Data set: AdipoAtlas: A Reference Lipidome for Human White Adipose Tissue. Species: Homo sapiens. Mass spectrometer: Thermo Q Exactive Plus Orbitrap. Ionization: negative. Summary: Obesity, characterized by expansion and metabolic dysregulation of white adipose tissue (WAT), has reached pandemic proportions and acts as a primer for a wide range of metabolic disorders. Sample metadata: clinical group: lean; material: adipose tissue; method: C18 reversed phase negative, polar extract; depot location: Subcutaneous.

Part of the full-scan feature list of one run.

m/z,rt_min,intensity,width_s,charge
248.960,22.02,2.6e6,5,-
316.947,22.06,2.3e6,2,-
112.985,22.07,6.3e6,8,-
132.868,22.07,2.7e6,5,-
316.947,22.12,2.4e6,4,-
132.868,22.12,2.6e6,2,-
112.985,22.18,6.4e6,2,-
132.868,22.25,2.7e6,4,-
316.947,22.29,2.4e6,11,-
248.960,22.31,2.8e6,20,-
316.947,22.34,2.4e6,4,-
112.985,22.35,6.6e6,2,-
112.985,22.37,6.8e6,5,-
708.650,22.43,2.8e6,9,1
212.075,22.44,1.7e6,75,-
248.960,22.51,2.9e6,10,-
316.947,22.51,2.6e6,10,-
132.868,22.55,2.4e6,3,-
316.947,22.56,2.6e6,4,-
134.865,22.56,1.3e6,44,-
112.985,22.57,6.8e6,2,-
112.985,22.58,6.9e6,3,-
112.985,22.64,6.8e6,4,-
316.947,22.69,2.7e6,4,-
112.985,22.74,7.0e6,7,-
132.868,22.77,2.3e6,3,-
112.985,22.82,7.0e6,7,-
316.947,22.89,2.7e6,14,-
112.985,22.89,7.2e6,4,-
112.985,22.97,7.0e6,2,-
248.960,23.03,3.2e6,36,-
316.947,23.04,2.8e6,22,-
112.985,23.14,7.3e6,7,-
174.956,23.15,2.9e6,42,-
112.985,23.25,7.4e6,5,-
132.868,23.30,1.9e6,11,-
112.985,23.34,7.2e6,3,-
248.960,23.35,3.2e6,5,-
112.985,23.36,7.6e6,11,-
316.947,23.38,2.8e6,4,-
132.868,23.40,1.8e6,6,-
248.960,23.42,3.1e6,2,-
112.985,23.45,7.5e6,3,-
316.947,23.46,2.8e6,8,-
248.960,23.46,3.2e6,27,-
132.868,23.50,1.7e6,6,-
112.985,23.55,7.4e6,3,1
316.947,23.55,2.7e6,6,-
132.868,23.57,1.2e6,4,-
112.985,23.63,7.6e6,4,-
132.868,23.75,1.4e6,5,-
112.985,23.77,7.5e6,9,-
132.868,23.82,1.6e6,4,-
112.985,23.84,7.4e6,2,-
316.947,23.84,2.7e6,13,-
112.985,23.86,7.5e6,5,-
112.985,23.93,7.8e6,2,1
316.947,23.93,2.8e6,5,-
132.868,23.95,1.7e6,13,-
248.960,23.96,3.3e6,5,-
112.985,23.98,7.5e6,2,-
112.985,24.00,7.6e6,5,-
132.868,24.04,1.4e6,4,-
112.985,24.07,7.7e6,4,-
112.985,24.10,7.7e6,2,-
112.985,24.12,8.0e6,2,1
174.956,24.12,2.7e6,19,-
112.985,24.16,8.1e6,2,1
112.985,24.20,8.3e6,3,-
112.985,24.23,8.1e6,5,-
248.960,24.23,3.3e6,15,-
316.947,24.23,2.8e6,9,-
132.868,24.27,1.2e6,2,-
112.985,24.41,7.3e6,2,-
132.868,24.42,1.7e6,8,-
112.985,24.48,7.6e6,3,1
316.947,24.49,3.0e6,38,-
248.960,24.50,3.3e6,20,-
132.868,24.57,1.8e6,11,-
112.985,24.62,7.6e6,2,-
112.985,24.67,7.8e6,3,-
212.075,24.74,1.8e6,112,-
112.985,24.76,8.2e6,6,-
158.978,24.79,1.5e6,96,-
132.868,24.79,1.2e6,4,-
112.985,24.83,8.0e6,19,-
316.947,24.92,2.9e6,7,-
248.960,24.98,3.3e6,25,-
316.947,25.01,3.0e6,7,-
112.985,25.11,7.4e6,2,-
248.960,25.13,3.4e6,9,-
316.947,25.14,3.1e6,27,-
112.985,25.15,7.6e6,2,-
112.985,25.18,7.9e6,7,-
248.960,25.18,3.4e6,27,-
112.985,25.28,7.7e6,9,-
158.978,25.32,1.4e6,23,-
158.978,25.44,1.4e6,16,-
212.075,25.57,1.7e6,541,-
316.947,25.58,2.8e6,3,-
248.960,25.66,3.5e6,23,-
112.985,25.82,7.8e6,4,-
158.978,25.82,1.4e6,16,-
316.947,25.88,3.2e6,21,-
174.956,25.89,3.2e6,106,-
112.985,25.94,7.5e6,2,-
132.868,25.96,2.0e6,4,-
316.947,26.00,3.0e6,4,-
112.985,26.02,7.8e6,2,-
132.868,26.03,2.1e6,5,-
158.978,26.03,1.4e6,20,-
112.985,26.04,7.9e6,6,-
316.947,26.04,3.1e6,4,-
316.947,26.12,2.9e6,4,-
112.985,26.14,7.8e6,4,-
248.960,26.21,3.5e6,37,-
316.947,26.21,3.1e6,5,-
112.985,26.27,7.4e6,2,-
112.985,26.32,7.6e6,2,-
316.947,26.33,3.1e6,9,-
112.985,26.33,7.8e6,3,-
112.985,26.35,7.5e6,2,-
316.947,26.40,3.1e6,5,-
316.947,26.47,2.9e6,4,-
112.985,26.52,7.8e6,7,-
316.947,26.59,3.0e6,7,-
134.865,26.59,1.2e6,41,-
112.985,26.69,7.7e6,6,-
316.947,26.72,3.0e6,8,-
248.960,26.73,3.4e6,8,-
112.985,26.75,7.9e6,7,-
132.868,26.78,2.1e6,3,-
132.868,26.84,2.3e6,3,-
112.985,26.89,7.7e6,6,-
316.947,26.91,3.0e6,8,-
112.985,26.96,7.6e6,3,-
112.985,26.98,7.7e6,6,-
316.947,26.99,3.0e6,6,-
112.985,27.06,7.7e6,14,-
316.947,27.21,3.0e6,2,-
132.868,27.22,2.4e6,5,-
112.985,27.23,7.5e6,2,-
248.960,27.24,3.4e6,3,-
316.947,27.24,3.0e6,3,-
112.985,27.29,7.4e6,2,-
112.985,27.34,7.4e6,3,-
112.985,27.37,7.5e6,2,-
112.985,27.40,7.9e6,4,-
132.868,27.44,3.1e6,10,-
452.922,27.44,2.0e6,336,1
180.973,27.44,1.2e6,364,-
316.947,27.45,3.4e6,7,-
112.985,27.46,8.7e6,4,-
248.960,27.46,3.9e6,14,1
384.935,27.46,2.2e6,345,1
520.910,27.46,1.5e6,166,-
362.941,27.49,1.5e6,8,1
132.868,27.50,5.9e6,3,-
158.978,27.50,3.6e6,6,1
226.966,27.50,1.8e6,6,1
294.953,27.50,1.2e6,6,1
134.865,27.51,5.2e6,3,-
378.918,27.51,1.8e6,24,1
132.868,27.52,6.5e6,4,-
232.764,27.52,3.4e6,2,-
242.943,27.52,2.9e6,7,1
136.863,27.52,1.6e6,7,-
310.931,27.52,1.6e6,7,1
234.761,27.54,3.4e6,4,-
230.766,27.54,2.8e6,5,-
440.888,27.54,1.9e6,5,1
288.936,27.55,2.0e6,6,1
372.901,27.55,1.9e6,9,1
570.846,27.55,1.1e6,6,1
196.805,27.56,2.1e6,3,-
162.844,27.56,1.2e6,3,-
198.803,27.58,2.8e6,12,-
100.905,27.58,1.2e6,9,-
304.914,27.59,7.1e6,10,1
502.859,27.59,1.6e6,8,1
162.844,27.60,2.0e6,2,-
200.800,27.60,1.2e6,13,-
434.871,27.61,2.2e6,9,1
174.956,27.62,2.5e7,13,1
146.961,27.62,1.5e6,11,1
108.935,27.63,3.0e6,6,-
162.844,27.64,2.5e6,7,-
164.842,27.67,1.9e6,19,-
174.871,27.67,1.3e6,2,-
206.834,27.67,1.1e6,20,-
128.883,27.68,1.4e6,6,-
128.883,27.71,1.4e6,2,-
108.935,27.72,4.2e6,6,1
172.873,27.73,1.6e6,16,-
174.871,27.73,1.5e6,6,1
130.881,27.73,1.3e6,16,-
128.883,27.74,1.4e6,4,-
108.935,27.74,4.2e6,5,-
108.935,27.81,3.5e6,4,-
108.935,27.82,3.7e6,5,-
